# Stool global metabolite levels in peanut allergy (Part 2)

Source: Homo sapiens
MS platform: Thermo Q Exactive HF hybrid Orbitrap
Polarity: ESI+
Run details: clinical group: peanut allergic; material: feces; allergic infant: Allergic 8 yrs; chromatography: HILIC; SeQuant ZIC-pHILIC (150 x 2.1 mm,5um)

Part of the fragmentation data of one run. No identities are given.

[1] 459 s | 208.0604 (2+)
strong (>30%): 162.055
medium (5-30%): 190.050 162.090 144.044 116.050 134.060 208.061
weak (<5%): 108.081 145.065

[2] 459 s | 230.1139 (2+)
strong (>30%): 230.114
medium (5-30%): 200.103 144.076 114.066 74.061
weak (<5%): 87.045 212.103 182.092 184.109 69.034 71.050 56.050 84.045 86.061 72.045 99.056 212.125

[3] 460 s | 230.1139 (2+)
strong (>30%): 230.114
medium (5-30%): 114.066 144.077 200.103 74.061
weak (<5%): 87.045 212.105 182.093 56.050 184.109 69.034 71.050 72.045 84.045 86.061 126.066

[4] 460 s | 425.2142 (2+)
strong (>30%): 294.117 276.108 138.055 186.076 168.066
medium (5-30%): 126.055 96.045 84.045 144.065 69.034 98.061 300.370
weak (<5%): 120.081 109.029 81.034 76.769 83.907 76.798

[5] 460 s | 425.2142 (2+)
strong (>30%): 294.117 276.107 138.055 186.076 168.065
medium (5-30%): 96.045 126.055 84.045 144.065 98.061 69.034 300.312
weak (<5%): 97.029 81.034 210.360 71.134 86.097 56.050

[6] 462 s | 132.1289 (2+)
strong (>30%): 86.097

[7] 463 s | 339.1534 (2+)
strong (>30%): 132.102 86.097 208.060
medium (5-30%): 162.055 190.050 339.152
weak (<5%): 144.044 134.060 116.049

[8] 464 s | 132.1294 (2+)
strong (>30%): 86.097

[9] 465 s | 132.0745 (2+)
strong (>30%): 86.097

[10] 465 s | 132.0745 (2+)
strong (>30%): 86.097

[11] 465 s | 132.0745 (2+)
strong (>30%): 86.097

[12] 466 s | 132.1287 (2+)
strong (>30%): 86.097

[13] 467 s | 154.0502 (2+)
strong (>30%): 154.050
medium (5-30%): 92.050 112.040
weak (<5%): 108.045 136.040 80.050 126.056 110.061 140.034 53.039 101.060

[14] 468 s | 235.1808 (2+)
strong (>30%): 86.097 235.180
medium (5-30%): 58.066

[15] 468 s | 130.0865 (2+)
strong (>30%): 84.045 84.081
medium (5-30%): 130.086 56.050

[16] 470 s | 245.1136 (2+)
strong (>30%): 245.113
medium (5-30%): 155.081 137.071 108.068 227.103
weak (<5%): 209.092 95.061 68.050 121.076 185.092 126.079 107.061 135.055 109.077 139.087 191.081 113.071 80.050

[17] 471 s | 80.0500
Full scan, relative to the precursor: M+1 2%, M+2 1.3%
strong (>30%): 80.050
weak (<5%): 53.039

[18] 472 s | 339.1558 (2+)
strong (>30%): 132.102 86.097
medium (5-30%): 208.060 162.055 190.050 69.071
weak (<5%): 134.060 116.050 144.045

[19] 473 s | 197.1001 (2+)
strong (>30%): 197.100 96.045
medium (5-30%): 97.048 101.060 55.055 102.063 56.058
weak (<5%): 59.050 179.082 83.050 84.053 60.053 81.034

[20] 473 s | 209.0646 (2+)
strong (>30%): 163.058
medium (5-30%): 191.053 162.055 117.053 145.048 209.066 135.064
weak (<5%): 87.045 123.092 116.050

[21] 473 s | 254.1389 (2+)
strong (>30%): 254.139 219.103 191.106 162.091
medium (5-30%): 226.107 208.098 117.070 190.087 236.102 196.097 94.066 178.087 137.023 145.102 84.542 77.363 92.840 80.863

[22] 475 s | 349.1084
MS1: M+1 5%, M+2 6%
strong (>30%): 349.110
weak (<5%): 132.102 218.103 86.097

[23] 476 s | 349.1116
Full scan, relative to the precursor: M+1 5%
strong (>30%): 349.110
weak (<5%): 132.102 86.097 200.092

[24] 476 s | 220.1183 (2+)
strong (>30%): 202.107 156.102 174.112 220.118
medium (5-30%): 184.097 84.081 112.076 100.076 192.124 55.055 56.050 101.060 102.056 130.087 157.123
weak (<5%): 202.086 110.097 138.092

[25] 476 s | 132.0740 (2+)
strong (>30%): 86.097
medium (5-30%): 69.071

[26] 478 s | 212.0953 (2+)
strong (>30%): 212.095
medium (5-30%): 58.066
weak (<5%): 72.082 123.011 90.092 88.076 168.068 184.097 59.050

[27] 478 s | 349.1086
strong (>30%): 349.110
weak (<5%): 132.102 86.097 200.092

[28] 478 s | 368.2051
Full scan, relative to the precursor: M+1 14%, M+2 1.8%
strong (>30%): 132.102 86.097
medium (5-30%): 69.071

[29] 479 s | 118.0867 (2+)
strong (>30%): 118.087
medium (5-30%): 58.066 59.074 72.081
weak (<5%): 55.055

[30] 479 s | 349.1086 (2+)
strong (>30%): 349.110
weak (<5%): 132.102 86.097 200.092

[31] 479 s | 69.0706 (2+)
strong (>30%): 69.071 80.177 80.183 76.733 83.870 86.355 76.727 87.813 83.865 70.689 80.075 87.697 83.828 83.755 83.901 50.610 71.354 53.571

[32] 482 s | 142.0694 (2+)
strong (>30%): 124.059 82.049 142.069
medium (5-30%): 96.064 81.045 82.042
weak (<5%): 96.058 95.061

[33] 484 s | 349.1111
strong (>30%): 349.110
weak (<5%): 132.102 200.092

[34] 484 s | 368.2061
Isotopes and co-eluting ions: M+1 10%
strong (>30%): 132.102 86.097
medium (5-30%): 69.071

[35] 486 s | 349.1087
strong (>30%): 349.110
weak (<5%): 132.102 200.092 86.097

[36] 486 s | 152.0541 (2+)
strong (>30%): 106.049 56.050 135.027 63.007
medium (5-30%): 102.055 152.054 134.060 104.053 89.023 74.024 73.065 59.050
weak (<5%): 61.011 74.061

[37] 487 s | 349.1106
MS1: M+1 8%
strong (>30%): 349.110
weak (<5%): 132.102 200.092 201.087

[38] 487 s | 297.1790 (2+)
strong (>30%): 297.181 180.102
medium (5-30%): 279.134 55.055 97.076 80.050
weak (<5%): 59.050 109.076 70.066 101.060 83.050 197.129 238.072 179.082 151.087 280.119

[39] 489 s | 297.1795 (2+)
strong (>30%): 297.180 180.102
medium (5-30%): 279.134 55.055 97.077 80.050
weak (<5%): 59.050 109.076 101.060 179.082 197.128 151.087 83.050 133.076 70.066 300.316 238.071

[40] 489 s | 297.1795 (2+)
strong (>30%): 297.180 180.102
medium (5-30%): 279.134 97.076 55.055 80.050
weak (<5%): 109.076 59.050 101.060 179.082 151.086 238.070 83.050 197.128 70.066 280.119 133.076

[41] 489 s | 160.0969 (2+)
strong (>30%): 114.092 160.097
medium (5-30%): 70.066 142.086
weak (<5%): 114.055 96.081 98.060 96.068 71.069

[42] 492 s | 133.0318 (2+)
strong (>30%): 87.027 87.100 133.032 61.011
medium (5-30%): 86.097 85.029 70.074 85.011 58.996 105.001
weak (<5%): 105.037 57.034 77.006 75.027 53.039 69.071 74.991

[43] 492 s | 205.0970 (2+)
strong (>30%): 188.071
medium (5-30%): 146.060 118.065 144.081 143.073 132.081 115.054
weak (<5%): 159.092 91.055 130.065 142.065 117.058 205.098 170.059

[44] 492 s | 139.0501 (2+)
strong (>30%): 139.050 121.040 93.045
medium (5-30%): 92.111 95.061
weak (<5%): 66.035 68.050 97.040 74.087

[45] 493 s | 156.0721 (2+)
strong (>30%): 109.064 60.057 138.049 63.018
medium (5-30%): 156.072 107.066 91.040
weak (<5%): 77.028 78.068 89.055

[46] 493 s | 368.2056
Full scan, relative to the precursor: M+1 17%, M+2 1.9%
strong (>30%): 132.102 86.097
medium (5-30%): 69.071

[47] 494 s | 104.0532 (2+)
strong (>30%): 61.011 56.050

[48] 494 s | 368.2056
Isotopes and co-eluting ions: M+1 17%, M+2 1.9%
strong (>30%): 132.102 86.097
medium (5-30%): 69.071

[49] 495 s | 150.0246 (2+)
strong (>30%): 104.053 56.050 133.032 61.011
medium (5-30%): 102.055 87.027 74.024 74.061
weak (<5%): 84.045

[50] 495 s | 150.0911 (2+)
strong (>30%): 104.053 56.050 133.032 61.011
medium (5-30%): 102.055 87.027 74.061 74.024
weak (<5%): 84.045

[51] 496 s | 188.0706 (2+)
strong (>30%): 146.060 188.071 118.065
medium (5-30%): 144.081 143.073 91.055 115.054 170.060 142.065
weak (<5%): 117.058 117.070

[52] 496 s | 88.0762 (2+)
strong (>30%): 88.076
medium (5-30%): 70.066
weak (<5%): 68.050

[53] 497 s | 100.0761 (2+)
strong (>30%): 100.076
medium (5-30%): 56.050
weak (<5%): 82.066 83.086 55.055 72.082 83.681 76.562 83.701 76.584 70.318 96.222 91.991 80.000 73.340 83.816 58.935 107.877

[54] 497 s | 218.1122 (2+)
strong (>30%): 70.066 159.076 201.087 114.055
medium (5-30%): 115.087 113.071 172.096 200.092 183.076 200.128 157.098 86.061 155.081 154.086
weak (<5%): 60.045 128.070 210.927 55.055

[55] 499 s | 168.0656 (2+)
strong (>30%): 168.065
medium (5-30%): 96.045
weak (<5%): 73.029 138.055 123.068 87.045 122.060 77.935 107.868 94.065 150.056 68.050 96.218 121.770 88.454 182.772 77.277 126.055

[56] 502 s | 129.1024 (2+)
strong (>30%): 84.081 129.102
medium (5-30%): 56.050
weak (<5%): 101.108

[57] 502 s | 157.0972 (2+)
strong (>30%): 111.056
medium (5-30%): 157.097 83.061 82.053 84.081 111.092
weak (<5%): 56.050

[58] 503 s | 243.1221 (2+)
strong (>30%): 179.106 165.091 119.086 91.055 184.097
medium (5-30%): 225.111 207.101 161.096 189.091 137.096 133.101 105.070 67.055
weak (<5%): 93.070 79.055 117.070 125.060 81.071

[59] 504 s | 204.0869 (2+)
strong (>30%): 138.055 126.055 144.065 186.076
medium (5-30%): 96.045 84.045 168.065 204.087 98.060 60.045 97.029 70.066 158.081 141.110 84.082 81.034
weak (<5%): 109.029 69.034

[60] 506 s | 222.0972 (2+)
strong (>30%): 138.055 186.076 126.055 204.087 144.065 168.065
medium (5-30%): 96.045 84.045 98.061 60.045 176.070 97.029 109.029
weak (<5%): 68.050 69.034 56.050 70.066 81.034

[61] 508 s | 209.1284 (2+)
strong (>30%): 209.128 109.076 101.060
medium (5-30%): 55.055 163.059 83.050
weak (<5%): 59.050 80.810 84.497 77.334 88.497 77.310 162.055 84.546 77.356 80.784 74.139

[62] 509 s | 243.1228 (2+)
strong (>30%): 179.107 165.091 119.086 91.055
medium (5-30%): 225.112 207.101 161.096 189.091 137.096 184.097 133.101 67.055 105.070 117.070
weak (<5%): 79.055 125.060 81.045 197.114

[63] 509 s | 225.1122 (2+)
strong (>30%): 179.106 119.086 165.091 91.055 161.096 137.096
medium (5-30%): 133.101 189.091 207.101 105.070 117.070 67.055 147.080 79.055 125.060 125.043
weak (<5%): 93.071 81.071

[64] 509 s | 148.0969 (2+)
strong (>30%): 84.081 148.097 102.092
medium (5-30%): 130.086 58.066 59.074
weak (<5%): 56.050 96.224 74.007 77.941 120.012 79.918 83.889 131.494 96.318 106.403 83.616 107.879

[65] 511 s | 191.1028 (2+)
strong (>30%): 74.061 120.066
medium (5-30%): 56.050 191.105 150.058 133.032 104.053 173.092 61.011 102.055 84.045
weak (<5%): 90.055 145.069 81.034 145.106 130.050 76.897 80.350

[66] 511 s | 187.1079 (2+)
strong (>30%): 70.066 187.107
medium (5-30%): 128.071 113.000 116.071 100.076
weak (<5%): 139.058 141.102

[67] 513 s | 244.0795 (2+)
strong (>30%): 244.079
medium (5-30%): 180.110 120.089 112.051 166.096 226.116 226.069 208.104 184.097 92.058 91.055 162.099
weak (<5%): 190.094 179.107 198.114 198.094 70.066 165.091

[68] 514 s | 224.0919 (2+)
strong (>30%): 124.039 224.091
medium (5-30%): 101.060 96.045 55.055
weak (<5%): 179.037 83.050 94.066 107.050 78.034 59.050 106.066

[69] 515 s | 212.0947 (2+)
strong (>30%): 212.095
medium (5-30%): 194.081
weak (<5%): 87.045 58.066 126.055 72.082 108.045 90.092 123.011 80.050 88.077 168.068 59.050 177.076 159.066

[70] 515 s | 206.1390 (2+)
strong (>30%): 189.112 189.074
medium (5-30%): 171.102 125.096 188.092 147.064 119.069 55.055 97.101 99.044
weak (<5%): 206.139 160.097 162.076 76.898 76.903 84.050 118.065 144.066

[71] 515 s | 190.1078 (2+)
strong (>30%): 190.108 144.102 144.066 56.050
medium (5-30%): 102.055 172.096 172.060 116.071 100.076 126.091 82.066
weak (<5%): 74.061 70.066 131.045 55.055 98.060 61.029 77.313

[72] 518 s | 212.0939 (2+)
strong (>30%): 212.094
medium (5-30%): 194.081 87.045 108.045 126.055
weak (<5%): 58.066 72.081 123.011 90.092 80.050 168.068 88.076 59.050 177.075

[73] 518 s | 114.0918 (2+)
strong (>30%): 114.092
medium (5-30%): 69.034 71.050
weak (<5%): 96.081 69.071 79.055 58.066 68.050 97.065 96.218 77.387 107.875 80.838 77.233 121.778 131.310 58.932 77.414

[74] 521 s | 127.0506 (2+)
strong (>30%): 81.045 127.050
